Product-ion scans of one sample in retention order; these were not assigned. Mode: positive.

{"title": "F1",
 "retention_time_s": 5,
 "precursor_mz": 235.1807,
 "mass": [235.1788,86.0977,193.0202,218.1101,128.9665,179.1055,156.9995,217.0155,114.9526,108.9310,58.0670,57.0742,175.0090,193.1070,69.0713,79.0542,217.0300,81.0724,194.1283,134.0723,116.9681,151.0636],
 "I": [1.00,0.42,0.11,0.09,0.08,0.08,0.07,0.03,0.03,0.03,0.02,0.02,0.02,0.02,0.02,0.01,0.01,0.01,0.01,0.01,0.01,0.01]}

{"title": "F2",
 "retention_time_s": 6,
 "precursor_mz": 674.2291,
 "mass": [616.1763,614.1797,674.2290,557.1616],
 "I": [1.00,0.23,0.22,0.06]}

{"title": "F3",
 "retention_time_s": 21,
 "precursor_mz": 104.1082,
 "mass": [104.1081,60.0839,58.0687,59.0774],
 "I": [1.00,0.38,0.28,0.03]}

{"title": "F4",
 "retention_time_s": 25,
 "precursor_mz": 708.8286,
 "mass": [610.8511,512.8760,332.8950,708.8300,316.9210,234.9167,414.9000,136.9402,218.9434,528.8483,430.8725,176.8762,610.7722,512.7916,414.8151,608.7723,340.8895,286.7993],
 "I": [1.00,0.81,0.60,0.55,0.55,0.53,0.41,0.26,0.16,0.12,0.09,0.05,0.04,0.04,0.03,0.02,0.02,0.02]}

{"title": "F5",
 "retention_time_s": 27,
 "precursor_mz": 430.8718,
 "mass": [234.9172,136.9409,332.8949,430.8736,237.0847,176.8763,333.1597,371.1032,195.0354,333.0887,370.8499,333.1270,235.0526],
 "I": [1.00,0.82,0.81,0.13,0.04,0.03,0.03,0.03,0.03,0.03,0.02,0.02,0.02]}

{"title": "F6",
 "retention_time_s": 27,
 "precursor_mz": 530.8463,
 "mass": [176.8761,334.8901,432.8422,372.8264,236.9149,136.9412,470.8069,234.9184,332.8942,486.8381,138.9394,432.8715,334.8672,337.1326,334.9203,178.8738,432.7958,192.9127,160.9023,433.1524,433.1127,335.1113],
 "I": [1.00,0.42,0.32,0.32,0.30,0.29,0.28,0.24,0.22,0.17,0.15,0.12,0.11,0.10,0.08,0.08,0.07,0.07,0.07,0.06,0.06,0.06]}

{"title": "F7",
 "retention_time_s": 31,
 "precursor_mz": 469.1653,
 "mass": [469.1620,275.0422,355.0660,232.9927,237.0807,434.2332,387.1535,275.1624,195.0343,339.1205,451.3206,409.1918,371.1286,272.9481,225.0507,219.1748,207.0529,451.2927,411.3219,437.2728,365.1027,451.2325],
 "I": [1.00,0.04,0.03,0.02,0.02,0.02,0.02,0.02,0.01,0.01,0.01,0.01,0.01,0.01,0.01,0.01,0.01,0.01,0.01,0.01,0.01,0.01]}

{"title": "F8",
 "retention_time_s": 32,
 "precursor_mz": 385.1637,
 "mass": [385.1663,286.1415,59.0643,119.0488,368.2682,367.1955,201.0545,367.2825,285.1995,159.1185,349.2821,341.0556,325.1486,97.0741,206.1182,350.2121,153.0956,195.0338,173.1280,166.0794,368.2800,353.3141],
 "I": [1.00,0.50,0.26,0.18,0.16,0.13,0.12,0.10,0.06,0.05,0.05,0.05,0.05,0.04,0.04,0.04,0.03,0.03,0.03,0.03,0.03,0.02]}

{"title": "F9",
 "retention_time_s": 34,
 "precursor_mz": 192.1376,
 "mass": [119.0497,192.1372,91.0555,79.0575,65.0408,174.1043,100.0772,133.0664],
 "I": [1.00,0.98,0.34,0.08,0.07,0.05,0.05,0.03]}

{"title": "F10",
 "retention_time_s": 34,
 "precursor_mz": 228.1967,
 "mass": [228.1942,175.1474,95.0867,211.1681,193.1570,67.0566,81.0711,109.1014,55.0570,133.1012,210.1826,83.0877,119.0855,97.1030,69.0733,79.0554,147.1163,151.1474,149.1319,123.1188,97.0666,211.1870],
 "I": [1.00,0.52,0.42,0.31,0.31,0.23,0.21,0.19,0.16,0.13,0.11,0.10,0.09,0.08,0.08,0.07,0.07,0.06,0.05,0.05,0.05,0.05]}

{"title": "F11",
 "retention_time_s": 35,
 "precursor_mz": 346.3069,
 "mass": [59.0631,346.3069,329.0074,288.1526,311.2555,98.9851,329.2658,287.1466,279.2328,264.1718,253.0058,236.1825,311.2191,111.0880,293.2518,118.0647,275.1945,203.0573,193.1580,329.1777,59.0876,123.0794],
 "I": [1.00,0.55,0.10,0.08,0.08,0.07,0.07,0.06,0.06,0.05,0.05,0.05,0.05,0.04,0.04,0.04,0.04,0.04,0.03,0.03,0.03,0.03]}

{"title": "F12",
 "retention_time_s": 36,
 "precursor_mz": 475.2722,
 "mass": [241.1876,475.2688,259.1964,59.0632],
 "I": [1.00,0.14,0.03,0.02]}

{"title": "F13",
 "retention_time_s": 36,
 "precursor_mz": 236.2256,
 "mass": [86.0991,87.1020,58.0696,59.0726],
 "I": [1.00,0.99,0.23,0.10]}

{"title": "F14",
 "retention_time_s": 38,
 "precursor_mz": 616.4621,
 "mass": [616.4626,599.4374,557.1642,175.1327,233.1750,117.0925,498.1497,59.0531,291.2162,407.3033,497.1476,349.2588,614.4841,465.3381,273.1377,235.1811,558.1705,115.0748],
 "I": [1.00,0.24,0.17,0.08,0.06,0.05,0.04,0.03,0.02,0.02,0.01,0.01,0.01,0.01,0.01,0.01,0.01,0.01]}

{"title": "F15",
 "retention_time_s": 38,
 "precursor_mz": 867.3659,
 "mass": [453.1682,633.1770,867.3540,632.1675,235.1801],
 "I": [1.00,0.31,0.23,0.07,0.02]}

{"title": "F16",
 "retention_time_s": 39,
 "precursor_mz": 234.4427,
 "mass": [86.0983,58.0686,85.8333,234.4443],
 "I": [1.00,0.14,0.03,0.03]}

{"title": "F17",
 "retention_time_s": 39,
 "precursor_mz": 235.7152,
 "mass": [86.0982,87.1012,58.0688,59.0713],
 "I": [1.00,0.64,0.13,0.03]}

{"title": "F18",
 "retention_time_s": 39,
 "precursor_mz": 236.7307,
 "mass": [86.0980,87.1013,88.1042,58.0677,116.9678,59.0704,195.0350],
 "I": [1.00,0.79,0.14,0.08,0.04,0.04,0.04]}

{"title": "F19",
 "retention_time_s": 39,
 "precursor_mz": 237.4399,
 "mass": [86.0980,87.1010,88.1039,58.0684,59.0706,116.9681,195.0350],
 "I": [1.00,0.87,0.23,0.09,0.05,0.04,0.03]}

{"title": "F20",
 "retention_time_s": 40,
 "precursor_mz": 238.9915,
 "mass": [163.0741,87.1028,197.0961,88.1036,197.1278,154.0831,59.0508,98.9857,221.1524,197.1585,86.1043,152.0773,221.1870,111.0820,197.0407,84.0794,86.0980,127.0490,170.0721,170.0832,169.0959,157.0183],
 "I": [1.00,0.85,0.63,0.51,0.47,0.35,0.34,0.33,0.33,0.31,0.31,0.28,0.25,0.24,0.24,0.23,0.23,0.22,0.22,0.22,0.22,0.21]}

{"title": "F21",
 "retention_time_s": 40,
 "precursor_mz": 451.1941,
 "mass": [217.0172,257.1619,451.1913],
 "I": [1.00,0.80,0.24]}

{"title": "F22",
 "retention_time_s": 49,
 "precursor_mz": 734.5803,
 "mass": [717.5275,616.1769,175.1331,117.0920,674.2311,233.1742,59.0529,176.1360,234.1777,617.1804,291.2166,292.2200,118.0954,732.2375,177.1395,351.2669,235.1801,350.2627,408.3025,293.2236],
 "I": [1.00,0.74,0.20,0.14,0.14,0.12,0.09,0.09,0.08,0.07,0.06,0.05,0.05,0.05,0.04,0.04,0.04,0.04,0.04,0.03]}

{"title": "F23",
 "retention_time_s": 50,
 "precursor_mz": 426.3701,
 "mass": [426.3695,59.0642,409.3046,409.2733,350.3085,408.3108,101.0606,409.3691,117.0911,175.1356,232.9925,297.1335,417.8119,408.3336,408.2784,394.3326,385.1896,167.0350,367.2679,149.0230,409.3384,394.2885],
 "I": [1.00,0.44,0.13,0.03,0.03,0.03,0.02,0.02,0.02,0.02,0.02,0.02,0.02,0.01,0.01,0.01,0.01,0.01,0.01,0.01,0.01,0.01]}

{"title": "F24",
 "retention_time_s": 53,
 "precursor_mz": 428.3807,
 "mass": [428.3832,59.0631,235.1789,411.1745,411.3372,411.2565,393.2945,382.3177,195.0345,116.9683,194.1227,315.2720,393.2602,411.2805,369.1270,133.0969,379.2787,327.0757,411.3076,351.3077,234.1446,143.1102],
 "I": [1.00,0.45,0.20,0.06,0.05,0.05,0.05,0.04,0.04,0.04,0.04,0.04,0.04,0.03,0.03,0.03,0.03,0.03,0.03,0.03,0.03,0.02]}

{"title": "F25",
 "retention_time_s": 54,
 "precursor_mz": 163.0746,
 "mass": [105.0346,163.0758,77.0408,51.0278,53.0424,62.9300,91.0548],
 "I": [1.00,0.68,0.48,0.08,0.07,0.02,0.02]}

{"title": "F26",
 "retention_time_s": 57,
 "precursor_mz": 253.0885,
 "mass": [195.0361,116.9688,59.0640,253.0889,134.9789,114.9526,88.9384,152.9898],
 "I": [1.00,0.82,0.47,0.13,0.06,0.04,0.03,0.03]}

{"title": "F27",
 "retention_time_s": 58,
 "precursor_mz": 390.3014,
 "mass": [390.2984,196.0390,195.0354,116.9686,372.0588,117.9708,355.2831,372.2933,263.2392,355.2347,373.2099,134.9756,135.9819,337.2777,330.0130,245.2267,373.2937,196.1423,312.0002,152.9893,337.3089,355.2059],
 "I": [1.00,0.79,0.77,0.40,0.21,0.18,0.08,0.06,0.05,0.05,0.05,0.04,0.03,0.03,0.03,0.03,0.02,0.02,0.02,0.02,0.02,0.02]}

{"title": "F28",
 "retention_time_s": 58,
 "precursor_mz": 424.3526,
 "mass": [424.3536,59.0642,230.2478,407.3384,406.3045,323.1916,59.0778,365.1338,323.2243,407.2491,392.2873,389.3021,162.0767,133.0851,416.3082,366.2290,149.0224,116.9673,195.0369,383.2431,305.2404,167.0363],
 "I": [1.00,0.36,0.17,0.12,0.08,0.06,0.06,0.05,0.05,0.04,0.04,0.04,0.04,0.04,0.03,0.02,0.02,0.02,0.02,0.02,0.02,0.02]}

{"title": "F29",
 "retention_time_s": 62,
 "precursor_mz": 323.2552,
 "mass": [323.2567,281.1635,305.2409,98.9761,240.9873,129.1039,240.1444,288.2068,196.1107,127.0890,222.1169,207.1761,256.9636,240.1332,239.1177,238.1175,59.0627,84.0874,197.1264,180.0871,138.0316,69.0701],
 "I": [1.00,0.22,0.13,0.11,0.11,0.10,0.09,0.08,0.07,0.07,0.06,0.06,0.05,0.05,0.05,0.05,0.05,0.05,0.04,0.04,0.04,0.03]}

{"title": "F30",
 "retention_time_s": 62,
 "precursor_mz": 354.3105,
 "mass": [354.3084,59.0640,149.0224,336.3206,336.2870,271.9406,195.0327,319.1507,319.2213,197.1274,337.2435,175.1390,253.1495,164.1058,301.2225,294.0120,290.2195,103.0768,81.0719,107.0872,337.2202,337.2823],
 "I": [1.00,0.54,0.15,0.13,0.12,0.09,0.07,0.07,0.07,0.05,0.05,0.05,0.04,0.04,0.03,0.03,0.03,0.03,0.03,0.02,0.02,0.02]}

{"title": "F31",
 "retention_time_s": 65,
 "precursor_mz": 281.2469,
 "mass": [151.0284,150.0262,149.0231,207.0909,281.2465,239.1534,263.2371,122.0374,197.0997,121.0273,69.0728,127.0867,81.0723,141.1266,160.9970,84.0824,57.0722,123.1160,98.9745,65.0424,57.0814,151.0941],
 "I": [1.00,0.74,0.57,0.13,0.12,0.10,0.07,0.06,0.06,0.05,0.04,0.04,0.04,0.03,0.03,0.03,0.03,0.03,0.03,0.03,0.02,0.02]}

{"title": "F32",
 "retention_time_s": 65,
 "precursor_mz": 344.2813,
 "mass": [135.0444,344.2791,327.0784,309.2377,242.9490,106.0514,277.2145,222.1852,255.2336,135.1159,259.2027,86.0982,60.0485,195.1457,98.9854,291.2253,327.2489,215.0261,242.9860,327.1949,174.9900,326.2711],
 "I": [1.00,0.71,0.61,0.16,0.15,0.14,0.14,0.14,0.14,0.11,0.11,0.11,0.10,0.10,0.09,0.09,0.08,0.08,0.08,0.08,0.07,0.07]}

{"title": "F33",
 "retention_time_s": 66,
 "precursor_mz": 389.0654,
 "mass": [195.0359,116.9684,371.0539,389.0637,134.9781,152.9894,329.0059],
 "I": [1.00,0.32,0.16,0.06,0.05,0.03,0.02]}

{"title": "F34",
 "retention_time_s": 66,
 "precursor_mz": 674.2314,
 "mass": [616.1768,614.1813,674.2281,557.1649,633.1731],
 "I": [1.00,0.33,0.25,0.05,0.02]}

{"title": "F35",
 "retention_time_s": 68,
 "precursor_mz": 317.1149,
 "mass": [317.1158,256.9627,282.2508,299.1976,246.2274,274.9821,59.0641,257.9623,264.2465,300.2033,282.2721,159.1127,121.1053,300.2598,84.0994,214.9520,189.0825,98.9743,133.0979,123.1130,204.1793,196.9556],
 "I": [1.00,0.71,0.19,0.12,0.11,0.10,0.10,0.09,0.08,0.07,0.07,0.06,0.06,0.06,0.05,0.04,0.04,0.04,0.03,0.03,0.03,0.03]}

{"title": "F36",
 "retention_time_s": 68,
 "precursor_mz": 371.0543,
 "mass": [195.0355,371.0554,116.9682,329.0058,310.9975,353.3174,59.0651,335.2963,336.3014,318.2846,268.9492,232.9802,134.9783,243.2133,129.0553,184.8539,294.9991,293.0117,177.0221,259.1921,353.3375,251.0023],
 "I": [1.00,0.96,0.43,0.36,0.20,0.16,0.14,0.13,0.13,0.08,0.08,0.08,0.08,0.07,0.07,0.07,0.06,0.06,0.06,0.05,0.05,0.04]}

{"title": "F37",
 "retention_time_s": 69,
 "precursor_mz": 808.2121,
 "mass": [808.2090,614.1794,616.1749,557.1630,555.1814,569.1846],
 "I": [1.00,0.92,0.15,0.09,0.03,0.02]}

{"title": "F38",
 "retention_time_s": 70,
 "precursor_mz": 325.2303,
 "mass": [293.2095,307.2624,59.0652,176.1055,195.0399,242.1545,181.0621,307.2253,197.1309,224.1086,223.1144,283.1374,275.1956,127.0894,131.0852,283.1785,163.1470,158.1244,280.1534,69.0734,149.0956,141.0644],
 "I": [1.00,0.33,0.30,0.27,0.13,0.13,0.11,0.11,0.10,0.09,0.09,0.08,0.08,0.07,0.07,0.07,0.06,0.05,0.05,0.05,0.05,0.05]}

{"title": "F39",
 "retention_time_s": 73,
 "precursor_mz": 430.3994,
 "mass": [430.4016,59.0637,236.1849,415.2399,235.1775,333.3052,413.3462,412.2399,412.2858,116.9731,350.3232,345.2441,86.1026,413.3218,355.1782,343.1883,237.0833,413.2860,377.3228,372.2352,287.1345,60.0839],
 "I": [1.00,0.62,0.32,0.28,0.19,0.14,0.09,0.05,0.05,0.05,0.05,0.05,0.04,0.04,0.04,0.03,0.03,0.03,0.02,0.02,0.02,0.02]}

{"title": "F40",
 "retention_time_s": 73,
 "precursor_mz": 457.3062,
 "mass": [457.3073,59.0641,397.2927,397.1746,439.2857,411.2724,399.2971,439.2192,88.0855,195.0343,399.2492,397.2140,88.0901,314.9865,116.9672,421.3416],
 "I": [1.00,0.33,0.16,0.12,0.10,0.09,0.09,0.07,0.05,0.05,0.05,0.05,0.03,0.03,0.03,0.02]}

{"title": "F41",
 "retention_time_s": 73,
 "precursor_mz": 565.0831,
 "mass": [371.0539,195.0356,329.0083,565.0870,310.9967,353.0476,184.0737,268.9503,116.9671],
 "I": [1.00,0.31,0.13,0.06,0.06,0.05,0.05,0.03,0.03]}

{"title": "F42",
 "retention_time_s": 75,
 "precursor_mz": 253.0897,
 "mass": [195.0353,116.9684,59.0641,253.0882,134.9787,114.9535,88.9389,152.9894],
 "I": [1.00,0.81,0.41,0.11,0.06,0.03,0.03,0.03]}

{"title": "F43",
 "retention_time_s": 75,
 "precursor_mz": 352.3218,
 "mass": [352.3192,335.2876,293.0053,232.9817,310.1794,59.0676,198.1279,195.1222,84.0865,148.8964,269.1349,269.1674,237.1809,146.8739,229.2130,95.0872,209.0936,57.0697,310.1512,303.2366,155.0811,209.1231],
 "I": [1.00,0.98,0.63,0.34,0.17,0.14,0.13,0.10,0.09,0.09,0.08,0.08,0.08,0.08,0.08,0.07,0.07,0.07,0.07,0.07,0.06,0.05]}

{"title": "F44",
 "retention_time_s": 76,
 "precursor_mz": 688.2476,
 "mass": [630.1910,628.1964,688.2433,557.1608],
 "I": [1.00,0.23,0.22,0.02]}

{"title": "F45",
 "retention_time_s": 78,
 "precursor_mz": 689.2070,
 "mass": [631.1958,630.1914,629.1987,689.2081,572.1840,628.1976],
 "I": [1.00,0.24,0.24,0.16,0.02,0.02]}

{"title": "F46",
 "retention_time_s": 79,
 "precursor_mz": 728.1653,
 "mass": [728.1658,668.1474,624.1564,686.1596,696.1336,632.1795,630.1910,616.1817,656.1412,710.0798,632.2039,669.1352,711.4485,700.1306,646.3107,684.1789,629.2031,618.1898],
 "I": [1.00,0.29,0.18,0.05,0.04,0.02,0.02,0.01,0.01,0.01,0.01,0.01,0.01,0.01,0.01,0.01,0.01,0.01]}

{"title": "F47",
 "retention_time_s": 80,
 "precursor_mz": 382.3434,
 "mass": [382.3426,59.0649,341.1738,365.1896,219.0659,365.3149,149.0215,279.1649,154.9319,241.1260,195.0381,365.2812,57.0379,59.0914],
 "I": [1.00,0.63,0.14,0.05,0.04,0.04,0.04,0.03,0.03,0.03,0.03,0.02,0.02,0.01]}

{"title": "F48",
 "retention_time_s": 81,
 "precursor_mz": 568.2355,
 "mass": [568.2379,343.1948,525.1953,540.2408,479.1840,522.2420,509.2668,363.2896,566.5947,179.9793,540.2723,116.9679,445.2317,195.0360,417.2309,184.0755,161.9642,147.0801,507.2106,507.2297,121.0651,196.0447],
 "I": [1.00,0.32,0.20,0.19,0.17,0.11,0.04,0.03,0.02,0.02,0.02,0.02,0.02,0.02,0.02,0.02,0.01,0.01,0.01,0.01,0.01,0.01]}

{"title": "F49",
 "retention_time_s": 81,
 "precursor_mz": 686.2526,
 "mass": [628.1953,686.2445,557.1645,616.1753,668.1491,498.1521,555.1705,631.2020,343.0142,624.1532],
 "I": [1.00,0.31,0.23,0.17,0.09,0.06,0.03,0.03,0.02,0.02]}

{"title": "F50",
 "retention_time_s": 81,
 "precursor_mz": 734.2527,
 "mass": [616.1749,630.1907,674.2280,734.2523,557.1653,688.2460],
 "I": [1.00,0.35,0.19,0.11,0.02,0.02]}

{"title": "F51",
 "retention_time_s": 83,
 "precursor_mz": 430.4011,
 "mass": [430.3990,59.0635,236.1818,415.2360,235.1775,195.0348,398.3281,237.0865],
 "I": [1.00,0.64,0.05,0.05,0.04,0.02,0.01,0.01]}

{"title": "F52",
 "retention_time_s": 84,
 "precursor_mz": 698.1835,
 "mass": [638.1570,698.1783,594.1688,630.1895,521.1415,656.1669,579.1427],
 "I": [1.00,0.51,0.19,0.16,0.14,0.09,0.02]}

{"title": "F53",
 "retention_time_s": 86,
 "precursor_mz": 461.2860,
 "mass": [59.0644,461.2883,195.0337,444.3252,267.1542,232.9832,414.3607,401.1076,444.3390,148.8877,318.1883,347.2730,317.1901,419.1178,401.2514,89.0632,419.2232,400.9958,356.9609,267.1784,232.9709],
 "I": [1.00,0.95,0.11,0.11,0.10,0.10,0.09,0.08,0.07,0.07,0.07,0.06,0.06,0.05,0.05,0.04,0.03,0.03,0.03,0.03,0.02]}

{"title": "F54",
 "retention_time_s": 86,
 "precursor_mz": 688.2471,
 "mass": [630.1927,688.2428,628.1981,557.1635],
 "I": [1.00,0.22,0.18,0.03]}

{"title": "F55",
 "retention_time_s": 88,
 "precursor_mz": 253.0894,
 "mass": [195.0358,116.9683,59.0640,253.0888,134.9787,114.9528,152.9903,88.9380],
 "I": [1.00,0.81,0.50,0.13,0.07,0.04,0.03,0.03]}

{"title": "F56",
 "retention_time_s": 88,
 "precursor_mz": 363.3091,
 "mass": [363.3053,195.0344,195.1199,251.0452,133.0867,59.0634,85.1028,279.1451,177.1121,89.0586,57.0721,71.0874,153.1208,322.1285,127.0898,119.0914,116.9675,321.1679,89.0638,322.1703,303.1435,258.9956],
 "I": [1.00,0.25,0.21,0.21,0.17,0.13,0.08,0.08,0.07,0.07,0.07,0.06,0.04,0.04,0.04,0.04,0.03,0.03,0.02,0.02,0.02,0.02]}

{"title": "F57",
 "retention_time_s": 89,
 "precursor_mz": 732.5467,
 "mass": [732.5490,614.1782,715.5180,672.2393,631.1975,547.3350,184.0723,133.0861,177.1131,700.3405,213.2209,616.1746,611.3633,301.2822,674.2311,630.1996,628.1933,309.1919,89.0617,415.2574,715.5600,614.2477],
 "I": [1.00,0.21,0.10,0.10,0.10,0.04,0.04,0.04,0.03,0.02,0.02,0.02,0.02,0.02,0.01,0.01,0.01,0.01,0.01,0.01,0.01,0.01]}

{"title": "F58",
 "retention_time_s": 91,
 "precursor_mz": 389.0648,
 "mass": [195.0360,116.9683,371.0554,389.0663,134.9781,152.9890],
 "I": [1.00,0.34,0.18,0.07,0.05,0.03]}

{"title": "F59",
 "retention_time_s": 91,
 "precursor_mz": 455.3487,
 "mass": [455.3466,59.0641,314.2730,261.1117,149.0213,437.2981,195.0303,125.0940],
 "I": [1.00,0.33,0.15,0.07,0.05,0.03,0.01,0.01]}

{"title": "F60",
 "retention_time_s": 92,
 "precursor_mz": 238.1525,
 "mass": [116.9678,196.0394,117.9717,238.1545,195.0347,84.0837,196.1451,193.1573,137.0707,154.0696,151.0830,165.1286,137.0358,112.0503,221.1522,152.9906,88.9412,196.1115,154.0959,134.9790,155.0806,154.0222],
 "I": [1.00,0.52,0.47,0.43,0.37,0.29,0.25,0.12,0.12,0.10,0.10,0.10,0.10,0.08,0.08,0.08,0.08,0.07,0.07,0.06,0.06,0.05]}

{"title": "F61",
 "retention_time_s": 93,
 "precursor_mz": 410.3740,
 "mass": [410.3724,149.0225,59.0628,393.2239,167.0354,217.0182,59.0795,309.1846,369.1393,279.1547,267.1649,392.3025,115.0779,195.1143,121.0265,71.0900,113.1311,291.1682,393.3160,392.3263,352.1827,351.2885],
 "I": [1.00,0.77,0.52,0.45,0.18,0.15,0.10,0.09,0.08,0.07,0.07,0.06,0.06,0.06,0.06,0.06,0.05,0.05,0.04,0.04,0.04,0.04]}

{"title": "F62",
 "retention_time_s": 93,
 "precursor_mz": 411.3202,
 "mass": [217.0180,411.3170,59.0636,351.2207,149.0220,150.0254,334.3082,293.0069,239.1536,228.9294,394.2299,130.0826,280.1632,217.1320,191.1397,394.3350,348.2968,327.0641,195.0388,293.1803,129.1021],
 "I": [1.00,0.55,0.49,0.15,0.09,0.05,0.04,0.04,0.04,0.04,0.04,0.03,0.03,0.03,0.03,0.02,0.02,0.02,0.02,0.02,0.02]}

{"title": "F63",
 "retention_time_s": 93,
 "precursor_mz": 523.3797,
 "mass": [184.0735,185.0769,505.3469,124.9995,521.7148,329.3237],
 "I": [1.00,0.28,0.09,0.05,0.02,0.02]}

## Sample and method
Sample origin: Homo sapiens
Method: QTOF positive mode
Material: white subcutaneous adipose tissue
Title: Metabolomics Workbench ST000662 - GNPS - Lipidomics of hormone-sensitive lipase variants
Keywords: Metabolomics Workbench, ST000662, MS analysis
Accession: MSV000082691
